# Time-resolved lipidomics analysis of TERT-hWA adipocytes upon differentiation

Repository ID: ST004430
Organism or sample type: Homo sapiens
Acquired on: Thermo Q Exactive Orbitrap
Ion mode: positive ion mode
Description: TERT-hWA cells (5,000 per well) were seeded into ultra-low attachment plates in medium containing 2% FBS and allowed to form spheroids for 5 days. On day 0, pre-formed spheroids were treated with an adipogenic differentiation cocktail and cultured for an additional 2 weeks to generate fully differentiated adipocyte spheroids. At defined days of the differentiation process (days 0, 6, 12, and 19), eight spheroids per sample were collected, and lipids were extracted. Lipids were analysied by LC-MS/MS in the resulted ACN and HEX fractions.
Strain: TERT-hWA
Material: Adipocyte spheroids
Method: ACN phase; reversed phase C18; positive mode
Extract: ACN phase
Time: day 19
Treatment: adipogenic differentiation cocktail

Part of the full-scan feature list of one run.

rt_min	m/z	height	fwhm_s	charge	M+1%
10.54	810.0886	1.6e5	16	-	-
10.54	685.5514	1.3e5	65	-	-
10.54	895.5480	1.1e5	22	1	54
10.54	1151.8963	1.1e5	13	2	134
10.54	859.5616	1.1e5	16	-	-
10.54	490.4261	1.0e5	11	-	-
10.54	778.0716	8.6e4	14	-	-
10.54	873.5673	8.1e4	22	-	-
10.54	1186.3920	7.5e4	11	-	-
10.54	946.0627	5.5e4	11	-	-
10.54	328.2480	3.6e4	24	-	-
10.59	772.5844	1.9e5	35	1	63
10.59	513.3709	1.5e5	14	-	-
10.59	717.5919	1.2e5	27	-	-
10.59	1115.5324	8.3e4	19	-	-
10.59	388.2547	5.0e4	228	-	-
10.63	720.5538	1.6e5	24	1	46
10.63	492.4422	1.1e5	14	-	-
10.63	739.5482	8.5e4	24	-	-
10.63	553.4226	7.3e4	35	-	-
10.63	769.5586	6.3e4	16	-	-
10.68	560.4236	5.6e4	27	-	-
10.68	400.2332	4.6e4	60	-	-
10.73	744.4935	1.6e5	16	-	-
10.73	774.2544	1.6e5	11	-	-
10.73	812.4767	6.7e4	16	-	-
10.73	776.2505	6.3e4	14	-	-
10.73	576.4994	6.1e4	11	-	-
10.77	556.4941	1.4e5	19	1	37
10.77	452.2777	9.9e4	14	-	-
10.77	776.4346	6.3e4	11	-	-
10.77	420.2602	4.4e4	124	-	-
10.82	786.4633	1.8e5	16	1	41
10.82	792.6061	1.8e5	11	-	-
10.82	745.4950	1.6e5	16	1	45
10.82	753.4236	1.5e5	11	-	-
10.82	854.4498	1.2e5	14	-	-
10.82	922.4390	8.3e4	14	-	-
10.82	767.6292	6.5e4	19	-	-
10.82	686.5554	5.6e4	60	-	-
10.82	317.3050	5.5e4	43	-	-
10.82	557.4458	5.1e4	78	-	-
10.82	327.3816	4.9e4	22	-	-
10.82	541.4512	4.5e4	41	-	-
10.86	663.5133	1.8e5	13	-	-
10.86	680.5422	1.8e5	11	1	49
10.86	796.5269	1.2e5	11	-	-
10.86	777.5688	1.2e5	11	-	-
10.86	708.4608	1.1e5	13	-	-
10.86	389.3464	4.7e4	197	-	-
10.91	585.4497	1.1e5	19	-	-
10.91	580.4945	7.5e4	14	-	-
10.91	462.1472	6.0e4	172	-	-
10.91	812.6085	6.0e4	14	-	-
10.91	272.2588	5.5e4	509	-	-
10.95	608.5261	1.1e5	27	-	-
10.95	670.1526	7.3e4	11	-	-
11.00	332.9159	4.8e4	22	-	-
11.00	694.8342	4.7e4	27	-	-
11.00	769.5940	4.0e4	27	-	-
11.04	896.7972	5.3e4	24	-	-
11.09	740.5573	9.9e4	38	-	-
11.09	426.8423	8.3e4	370	-	-
11.09	651.8672	4.9e4	24	-	-
11.09	562.8183	4.8e4	22	-	-
11.09	684.8045	3.7e4	22	-	-
11.13	513.3717	5.5e4	24	-	-
11.18	615.4874	5.4e4	111	-	-
11.18	296.2436	5.0e4	135	-	-
11.18	350.2178	4.8e4	11	-	-
11.22	518.5156	7.8e4	13	-	-
11.22	276.1195	4.9e4	214	-	-
11.22	641.8381	4.6e4	19	-	-
11.22	339.1419	4.3e4	24	-	-
11.22	480.3536	4.2e4	48	-	-
11.22	422.3850	3.9e4	37	-	-
11.27	560.4718	1.1e5	16	-	-
11.27	730.5754	1.0e5	54	1	53
11.27	876.5698	7.0e4	27	-	-
11.27	576.5570	6.8e4	13	-	-
11.27	258.1705	5.0e4	174	-	-
11.31	779.5810	6.7e4	21	-	-
11.31	352.2337	6.0e4	378	-	-
11.31	1054.5185	5.9e4	21	-	-
11.31	414.3132	5.9e4	105	-	-
11.31	598.5055	4.8e4	19	-	-
11.31	798.5981	4.7e4	16	-	-
11.31	268.1756	4.3e4	27	-	-
11.36	840.5262	1.5e5	24	1	46
11.36	766.5358	1.4e5	16	1	58
11.36	624.5205	9.2e4	13	-	-
11.36	629.4766	8.2e4	16	-	-
11.36	867.5478	7.2e4	27	-	-
11.36	908.5135	6.6e4	19	-	-
11.36	343.1732	4.2e4	29	-	-
11.36	390.2490	3.7e4	35	-	-
11.40	760.6787	1.0e5	29	-	-
11.40	986.5301	1.0e5	29	1	59
11.40	771.5744	1.0e5	19	2	95
11.40	760.6987	6.7e4	19	-	-
